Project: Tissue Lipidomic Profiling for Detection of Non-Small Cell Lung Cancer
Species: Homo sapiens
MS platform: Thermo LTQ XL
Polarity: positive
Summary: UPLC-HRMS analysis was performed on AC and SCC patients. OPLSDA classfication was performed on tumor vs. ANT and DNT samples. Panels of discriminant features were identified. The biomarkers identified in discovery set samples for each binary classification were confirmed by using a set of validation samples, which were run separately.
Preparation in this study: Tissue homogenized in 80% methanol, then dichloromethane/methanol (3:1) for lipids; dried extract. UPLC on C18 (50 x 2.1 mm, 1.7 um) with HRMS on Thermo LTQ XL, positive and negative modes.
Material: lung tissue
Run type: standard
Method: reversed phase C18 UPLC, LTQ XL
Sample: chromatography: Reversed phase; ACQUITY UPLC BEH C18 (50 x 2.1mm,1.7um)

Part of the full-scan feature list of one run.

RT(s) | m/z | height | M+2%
1024 | 967.8640 | 2.8e5 | -
1024 | 146.0923 | 2.8e5 | -
1024 | 368.3887 | 2.2e5 | -
1024 | 338.3335 | 2.2e5 | -
1024 | 223.1484 | 1.9e5 | -
1025 | 780.6337 | 2.3e5 | -
1025 | 474.2680 | 2.3e5 | -
1025 | 155.0814 | 2.2e5 | -
1025 | 153.1022 | 1.9e5 | -
1026 | 988.9243 | 2.3e5 | -
1026 | 177.1273 | 1.9e5 | -
1026 | 181.1014 | 1.6e5 | -
1027 | 194.1175 | 2.2e5 | -
1027 | 766.5803 | 2.2e5 | -
1027 | 152.1069 | 1.8e5 | -
1029 | 139.1229 | 2.3e5 | -
1029 | 163.1117 | 2.1e5 | -
1029 | 169.0971 | 2.0e5 | -
1029 | 612.5556 | 2.0e5 | -
1029 | 556.4419 | 2.0e5 | -
1029 | 759.2215 | 1.7e5 | -
1029 | 200.2372 | 1.7e5 | -
1030 | 636.8997 | 2.9e5 | -
1030 | 136.0757 | 2.7e5 | -
1030 | 126.0550 | 2.5e5 | -
1030 | 336.3106 | 2.0e5 | -
1031 | 253.0497 | 2.7e5 | -
1031 | 526.8339 | 2.5e5 | -
1031 | 211.1327 | 2.4e5 | -
1031 | 198.1237 | 2.3e5 | -
1031 | 119.0857 | 2.1e5 | -
1031 | 242.2840 | 2.0e5 | -
1031 | 142.0862 | 1.9e5 | -
1031 | 151.0865 | 1.7e5 | -
1032 | 867.8192 | 2.2e5 | -
1032 | 379.3377 | 2.0e5 | -
1032 | 257.2109 | 1.9e5 | -
1033 | 121.0398 | 2.9e5 | -
1033 | 976.9252 | 2.6e5 | -
1033 | 269.2473 | 2.4e5 | -
